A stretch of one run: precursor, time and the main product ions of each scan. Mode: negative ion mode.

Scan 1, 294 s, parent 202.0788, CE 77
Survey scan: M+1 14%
    59.0139[100]
    60.0173[4]
    61.0180[5]
    61.9884[18]
    66.0098[3]
    75.0508[3]
    100.8914[3]
    104.0554[3]
    145.9890[3]
    161.2105[3]
    169.8696[3]

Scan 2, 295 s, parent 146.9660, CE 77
    45.9935[3]
    61.9884[100]
    146.9662[1]

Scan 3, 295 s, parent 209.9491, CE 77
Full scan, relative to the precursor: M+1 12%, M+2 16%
    54.9942[1]
    59.0788[1]
    61.9884[100]
    62.0534[2]
    63.9279[1]
    78.9592[3]
    124.1373[2]
    152.9957[2]
    209.9491[28]

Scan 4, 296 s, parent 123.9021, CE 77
    40.9792[1]
    57.0625[1]
    61.9884[8]
    94.0298[2]
    123.9021[100]

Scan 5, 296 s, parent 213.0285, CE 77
    59.0139[66]
    64.8878[39]
    66.0539[35]
    71.0138[40]
    81.9141[42]
    87.0088[40]
    89.0245[100]
    109.0763[35]
    114.9364[58]
    136.8937[33]
    137.1429[44]
    185.8428[39]

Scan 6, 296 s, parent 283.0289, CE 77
    54.9156[4]
    56.9682[4]
    57.9757[17]
    59.0139[32]
    61.9883[100]
    67.9883[4]
    201.0256[30]
    220.1270[5]
    225.0639[8]
    249.0489[9]

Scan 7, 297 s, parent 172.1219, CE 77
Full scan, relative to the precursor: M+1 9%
    41.9985[1]
    61.9884[7]
    73.0154[43]
    76.9701[1]
    87.0201[1]
    126.0944[3]
    154.0892[94]
    154.9476[4]
    172.1220[100]

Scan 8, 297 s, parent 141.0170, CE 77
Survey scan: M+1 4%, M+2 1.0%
    59.0139[100]
    141.0169[1]

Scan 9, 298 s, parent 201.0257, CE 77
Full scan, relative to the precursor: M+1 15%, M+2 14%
    59.0138[100]
    61.9884[2]
    157.0358[7]
    159.0148[3]
    201.0254[13]

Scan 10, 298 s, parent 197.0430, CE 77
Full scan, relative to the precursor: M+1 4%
    45.9935[3]
    61.9884[100]
    74.8896[1]
    76.9702[4]
    111.1457[1]
    126.0563[3]
    142.9789[1]
    154.9476[2]
    176.0138[1]
    178.9841[8]

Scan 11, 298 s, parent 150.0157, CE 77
    41.9986[22]
    43.0303[6]
    59.0140[14]
    61.9884[100]
    66.0099[8]
    78.9592[6]
    80.0919[7]
    105.9550[71]

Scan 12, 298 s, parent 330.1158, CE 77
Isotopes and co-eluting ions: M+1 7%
    61.9884[100]
    73.0154[1]
    154.0894[2]
    172.1220[8]
    258.9212[2]
    276.9318[3]
    330.1116[3]

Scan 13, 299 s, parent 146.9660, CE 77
    45.9935[3]
    61.9884[100]
    146.9662[2]

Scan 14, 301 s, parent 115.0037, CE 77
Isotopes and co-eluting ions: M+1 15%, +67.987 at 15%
    41.0033[19]
    41.0461[1]
    43.0189[9]
    44.9982[10]
    59.0139[2]
    68.9959[2]
    71.0139[100]
    71.0503[4]
    87.0090[5]
    115.0038[40]

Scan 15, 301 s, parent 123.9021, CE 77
    41.9985[2]
    61.9884[2]
    94.0299[2]
    123.9022[100]

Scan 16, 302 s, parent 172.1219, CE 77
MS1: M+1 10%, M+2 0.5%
    61.9883[5]
    73.0154[37]
    76.9701[2]
    126.0943[2]
    134.0474[2]
    153.1049[1]
    154.0892[87]
    154.9473[8]
    172.1220[100]

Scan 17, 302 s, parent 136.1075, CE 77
    136.1076[100]

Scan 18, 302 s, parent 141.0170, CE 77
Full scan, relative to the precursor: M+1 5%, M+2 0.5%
    59.0139[100]
    141.0171[1]

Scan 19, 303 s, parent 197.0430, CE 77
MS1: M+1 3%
    45.9936[2]
    51.0344[1]
    61.9884[100]
    76.9702[3]
    97.0381[1]
    108.0457[1]
    112.9391[1]
    126.0563[2]
    128.8799[1]
    151.0771[1]
    154.9478[1]
    178.9838[9]

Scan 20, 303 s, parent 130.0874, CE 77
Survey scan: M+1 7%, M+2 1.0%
    86.0248[18]
    130.0875[100]

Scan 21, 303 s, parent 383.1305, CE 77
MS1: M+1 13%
    61.9884[100]
    136.1076[3]
    147.0455[2]
    164.0718[5]

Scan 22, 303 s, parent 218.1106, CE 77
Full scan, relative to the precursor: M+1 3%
    59.0139[8]
    60.0172[2]
    136.1076[100]
    146.0348[1]

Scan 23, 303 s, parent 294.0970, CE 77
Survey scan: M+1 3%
    59.0138[10]
    61.9883[2]
    85.0407[1]
    113.0358[3]
    130.0874[1]
    135.1041[6]
    136.1075[100]
    142.9856[1]
    220.1470[1]
    221.1516[2]
    222.1582[3]
    224.0673[1]
    237.1096[2]
    250.0704[3]
    252.0868[4]
    294.0970[25]

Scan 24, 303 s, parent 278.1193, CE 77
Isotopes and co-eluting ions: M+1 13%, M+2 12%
    59.0139[14]
    61.9884[13]
    117.0047[1]
    135.1044[1]
    136.1075[100]
    216.0829[1]
    234.0936[2]
    236.1085[10]
    278.1194[27]

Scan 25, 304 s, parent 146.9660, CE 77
    45.9935[3]
    61.9884[100]
    146.9661[2]

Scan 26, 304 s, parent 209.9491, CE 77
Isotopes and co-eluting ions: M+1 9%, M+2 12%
    61.9884[100]
    78.9591[2]
    136.1077[4]
    152.9956[2]
    209.9492[28]

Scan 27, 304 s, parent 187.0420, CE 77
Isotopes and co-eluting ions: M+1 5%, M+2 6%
    42.9998[15]
    59.0139[11]
    61.9884[7]
    114.9954[4]
    115.0209[77]
    137.9409[6]
    159.0150[12]
    187.0420[100]

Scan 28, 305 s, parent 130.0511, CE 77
    86.0248[100]
    130.0513[6]

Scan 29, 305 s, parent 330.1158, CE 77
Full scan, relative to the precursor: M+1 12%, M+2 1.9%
    61.9884[100]
    172.1219[1]

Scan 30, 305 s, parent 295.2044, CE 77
    61.9884[4]
    136.1075[100]
    295.2050[5]

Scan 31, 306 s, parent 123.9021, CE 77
    41.9985[2]
    55.0481[1]
    61.9884[5]
    74.9938[1]
    76.0717[1]
    94.0301[2]
    123.9022[100]

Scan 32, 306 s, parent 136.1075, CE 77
    136.1076[100]

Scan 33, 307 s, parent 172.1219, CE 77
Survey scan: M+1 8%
    61.9884[10]
    73.0154[44]
    76.9701[6]
    102.0609[2]
    132.9364[2]
    134.0472[5]
    154.0892[96]
    154.9474[27]
    172.1221[100]

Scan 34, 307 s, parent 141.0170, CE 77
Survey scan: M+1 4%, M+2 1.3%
    59.0139[100]
    141.0170[1]

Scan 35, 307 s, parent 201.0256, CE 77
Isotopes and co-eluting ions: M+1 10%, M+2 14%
    59.0139[100]
    157.0357[5]
    159.0148[2]
    201.0256[9]

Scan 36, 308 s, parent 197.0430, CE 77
    52.9967[4]
    53.9969[5]
    61.9884[100]
    76.9702[6]
    77.9321[4]
    126.0564[5]
    178.9844[14]

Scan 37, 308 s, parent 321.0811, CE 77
    59.0139[1]
    60.9752[1]
    61.9884[4]
    71.0139[28]
    76.9701[25]
    94.9807[8]
    103.0037[2]
    138.0173[8]
    147.0459[1]
    164.0719[3]
    166.0119[1]
    172.0787[17]
    182.0798[1]
    188.0384[7]
    189.0398[5]
    225.0932[2]
    226.0893[93]
    232.0454[20]
    240.0857[11]
    258.0836[1]
    260.0597[27]
    286.0558[6]
    304.0668[100]
    305.0693[2]

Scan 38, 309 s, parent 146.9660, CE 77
    45.9935[4]
    61.9884[100]
    146.9659[1]

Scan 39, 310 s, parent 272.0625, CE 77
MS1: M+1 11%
    61.9884[100]

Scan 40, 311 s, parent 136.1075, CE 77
    66.0099[1]
    136.1076[100]

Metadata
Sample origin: Mus musculus
Instrument: Thermo orbitrap exploris 240
Genotype: MBC knockout
Time: 2 h
Material: differentiated brown adipocytes
Treatment: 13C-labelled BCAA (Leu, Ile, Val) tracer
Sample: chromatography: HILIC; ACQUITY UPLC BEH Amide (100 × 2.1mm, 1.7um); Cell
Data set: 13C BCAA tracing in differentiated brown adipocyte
